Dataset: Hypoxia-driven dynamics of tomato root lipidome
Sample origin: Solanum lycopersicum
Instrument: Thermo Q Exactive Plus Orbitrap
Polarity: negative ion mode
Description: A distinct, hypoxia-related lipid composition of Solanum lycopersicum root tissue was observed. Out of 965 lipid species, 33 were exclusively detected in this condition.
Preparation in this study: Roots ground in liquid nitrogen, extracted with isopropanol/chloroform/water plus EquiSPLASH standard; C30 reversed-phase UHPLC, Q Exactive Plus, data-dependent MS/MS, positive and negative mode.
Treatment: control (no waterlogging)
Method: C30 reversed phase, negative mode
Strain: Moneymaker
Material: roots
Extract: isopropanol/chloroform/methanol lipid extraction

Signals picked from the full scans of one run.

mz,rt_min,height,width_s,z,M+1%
324.795,18.47,6.0e4,15,-,-
115.879,18.49,9.7e4,10,-,-
828.576,18.52,4.2e5,13,1,59
112.980,18.52,2.0e5,32,-,-
461.400,18.52,6.5e4,11,-,-
842.591,18.55,3.0e5,11,1,51
158.892,18.55,8.3e4,16,-,-
744.556,18.57,2.5e5,11,1,51
112.988,18.57,1.8e5,63,-,-
782.571,18.60,9.2e4,11,1,48
145.049,18.63,4.3e5,130,-,-
146.922,18.68,2.8e5,23,-,-
314.861,18.68,5.9e4,31,-,-
709.562,18.68,5.6e4,10,-,-
248.960,18.71,1.7e5,15,-,-
334.824,18.71,7.3e4,40,-,-
676.556,18.71,6.7e4,10,-,-
331.829,18.74,7.8e4,47,-,-
844.652,18.76,2.4e5,11,1,56
112.980,18.79,2.0e5,21,-,-
846.622,18.79,9.2e4,16,1,65
996.706,18.79,6.2e4,11,1,47
609.558,18.82,2.9e5,10,1,41
677.545,18.82,1.7e5,8,1,40
723.535,18.82,1.4e5,10,1,49
115.916,18.87,8.1e4,19,-,-
116.931,18.87,5.3e4,55,-,-
874.663,18.90,4.4e5,14,1,50
117.918,18.90,4.2e5,56,-,-
113.023,18.90,2.7e5,19,-,-
115.915,18.90,9.5e4,19,-,-
765.529,18.90,8.9e4,10,-,-
651.536,18.92,4.8e5,11,1,62
259.901,18.95,2.2e5,32,-,-
782.571,18.98,3.4e5,10,1,43
112.998,18.98,9.1e4,27,-,-
274.896,18.98,5.6e4,31,-,-
763.515,18.98,5.6e4,11,-,-
695.528,18.98,5.6e4,8,-,-
170.832,18.98,5.5e4,21,-,-
136.890,19.00,2.7e5,27,-,-
135.894,19.00,1.1e5,16,-,-
112.980,19.03,2.1e5,24,-,-
111.007,19.03,6.7e4,72,-,-
946.691,19.06,4.0e5,10,1,61
112.945,19.06,2.1e5,50,-,-
126.018,19.06,5.2e4,58,-,-
728.523,19.08,9.8e4,11,1,51
910.624,19.08,9.7e4,10,1,68
796.632,19.08,5.6e4,8,-,-
796.587,19.11,2.3e5,10,1,36
956.613,19.11,1.2e5,10,1,69
234.158,19.14,1.1e5,266,-,-
158.968,19.14,8.1e4,58,-,-
113.024,19.16,2.6e5,8,-,-
112.980,19.19,1.8e5,29,-,-
643.179,19.27,2.2e5,34,1,52
782.561,19.27,1.4e5,8,-,-
919.500,19.27,8.0e4,10,1,51
668.584,19.30,2.4e5,10,1,40
736.572,19.30,1.9e5,10,1,47
112.972,19.30,5.7e4,43,-,-
112.988,19.33,1.9e5,55,-,-
158.981,19.33,8.6e4,56,-,-
113.023,19.35,2.7e5,13,-,-
112.998,19.35,1.0e5,35,-,-
144.928,19.35,5.2e4,8,-,-
119.923,19.38,8.3e4,76,-,-
112.946,19.41,1.8e5,19,-,-
115.959,19.41,9.3e4,34,-,-
115.880,19.41,8.8e4,11,-,-
158.892,19.43,1.0e5,42,-,-
872.638,19.43,1.0e5,10,-,-
115.915,19.43,9.1e4,34,-,-
854.592,19.46,3.8e5,11,1,56
874.663,19.46,2.6e5,15,1,62
868.608,19.46,1.1e5,11,1,69
158.968,19.46,8.9e4,32,-,-
822.602,19.46,8.1e4,10,1,73
159.039,19.46,7.3e4,29,-,-
113.023,19.49,2.8e5,19,-,-
115.960,19.51,9.2e4,47,-,-
112.980,19.54,1.9e5,31,-,-
884.639,19.57,4.3e5,10,1,48
652.587,19.57,1.1e5,10,1,58
798.519,19.59,7.8e4,8,1,49
688.565,19.59,6.3e4,10,1,53
127.039,19.62,1.2e5,23,-,-
158.892,19.62,1.0e5,18,-,-
112.998,19.62,9.7e4,11,-,-
158.981,19.62,8.4e4,45,-,-
144.928,19.62,5.3e4,10,-,-
856.606,19.65,9.7e4,13,1,53
210.848,19.67,5.6e4,71,-,-
196.854,19.67,5.3e4,84,-,-
158.968,19.73,8.5e4,48,-,-
158.990,19.81,5.5e4,24,-,-
158.911,19.81,5.1e4,40,-,-
872.639,19.83,4.7e5,10,1,59
156.894,19.83,1.9e5,150,-,-
856.652,19.83,1.4e5,10,1,65
200.884,19.83,6.9e4,26,-,-
158.892,19.89,9.0e4,13,-,-
826.597,19.92,2.1e5,11,1,46
189.888,19.92,9.2e4,193,-,-
146.922,19.94,2.7e5,80,-,-
858.665,19.94,5.5e4,13,1,69
914.614,19.94,5.4e4,11,-,-
173.868,19.94,5.2e4,53,-,-
117.918,19.97,3.8e5,13,-,-
161.893,19.97,1.2e5,151,-,-
209.849,19.97,6.5e4,119,-,-
112.988,20.00,1.8e5,43,-,-
127.039,20.00,1.2e5,32,-,-
334.855,20.00,1.1e5,43,-,-
112.998,20.00,8.9e4,16,-,-
188.887,20.02,1.4e5,196,-,-
998.722,20.05,1.7e5,11,1,72
840.612,20.05,9.9e4,10,1,63
158.892,20.05,9.4e4,6,-,-
208.848,20.05,5.4e4,55,-,-
112.944,20.08,1.5e5,26,-,-
144.928,20.08,5.3e4,26,-,-
160.917,20.10,4.7e5,6,-,-
130.928,20.10,4.3e5,21,-,-
201.858,20.10,3.8e5,6,-,-
213.910,20.10,3.4e5,18,1,13
217.853,20.10,3.3e5,6,-,-
199.850,20.10,3.1e5,6,-,-
256.906,20.10,3.0e5,6,-,-
303.898,20.10,2.4e5,6,-,-
228.905,20.10,2.2e5,10,-,-
102.931,20.10,2.1e5,19,-,-
146.926,20.10,2.0e5,6,-,-
157.900,20.10,2.0e5,6,-,-
198.864,20.10,1.9e5,6,-,-
115.924,20.10,1.8e5,19,-,-
145.926,20.10,1.7e5,13,-,-
336.856,20.10,1.7e5,31,-,-
115.915,20.10,1.6e5,24,-,-
214.859,20.10,1.6e5,5,-,-
210.916,20.10,1.6e5,34,-,-
115.959,20.10,1.5e5,8,-,-
260.899,20.10,1.5e5,6,-,-
160.934,20.10,1.5e5,69,-,-
257.908,20.10,1.4e5,11,-,-
135.894,20.10,1.3e5,6,-,-
101.940,20.10,1.3e5,228,-,-
274.896,20.10,1.2e5,8,-,-
333.856,20.10,1.2e5,32,-,-
242.906,20.10,1.2e5,11,-,-
723.579,20.10,1.0e5,8,-,-
148.938,20.10,9.9e4,281,-,-
115.914,20.10,9.0e4,16,-,-
417.876,20.10,8.2e4,5,-,-
144.978,20.10,7.8e4,8,-,-
332.855,20.10,7.3e4,21,-,-
102.936,20.10,6.0e4,8,-,-
144.916,20.10,5.9e4,19,-,-
769.585,20.10,5.4e4,10,-,-
115.879,20.13,1.6e5,11,-,-
584.139,20.13,6.2e4,24,-,-
176.912,20.16,2.6e5,8,-,-
112.945,20.16,2.1e5,39,-,-
112.980,20.16,1.9e5,42,-,-
111.007,20.16,7.0e4,74,-,-
146.922,20.21,2.7e5,16,-,-
332.827,20.24,1.8e5,45,-,-
322.798,20.24,1.1e5,18,-,-
193.931,20.24,5.7e4,43,-,-
222.878,20.26,5.3e5,195,-,-
219.878,20.26,3.8e5,155,-,-
216.879,20.26,3.4e5,155,-,-
221.878,20.26,2.1e5,50,-,-
187.888,20.26,1.7e5,134,-,-
186.887,20.26,9.5e4,134,-,-
183.897,20.26,9.1e4,69,-,-
331.829,20.26,7.7e4,16,-,-
324.795,20.26,7.6e4,14,-,-
100.945,20.26,7.4e4,132,-,-
334.824,20.26,5.6e4,42,-,-
129.878,20.26,5.4e4,45,-,-
294.950,20.26,5.3e4,27,-,-
190.888,20.29,2.2e5,163,-,-
206.972,20.29,1.6e5,135,-,-
251.885,20.29,9.3e4,43,-,-
319.873,20.29,6.8e4,11,-,-
329.902,20.29,5.6e4,24,-,-
224.880,20.32,2.1e5,232,-,-
218.877,20.32,2.0e5,195,-,-
184.889,20.32,1.5e5,161,-,-
113.024,20.32,1.4e5,18,-,-
860.639,20.32,1.2e5,11,1,54
158.892,20.32,9.7e4,11,-,-
856.652,20.32,8.4e4,11,1,53
712.610,20.34,2.1e5,10,1,38
410.843,20.34,6.1e4,47,-,-
780.597,20.37,1.9e5,11,1,49
827.590,20.37,5.9e4,19,-,-
180.883,20.40,5.6e4,148,-,-
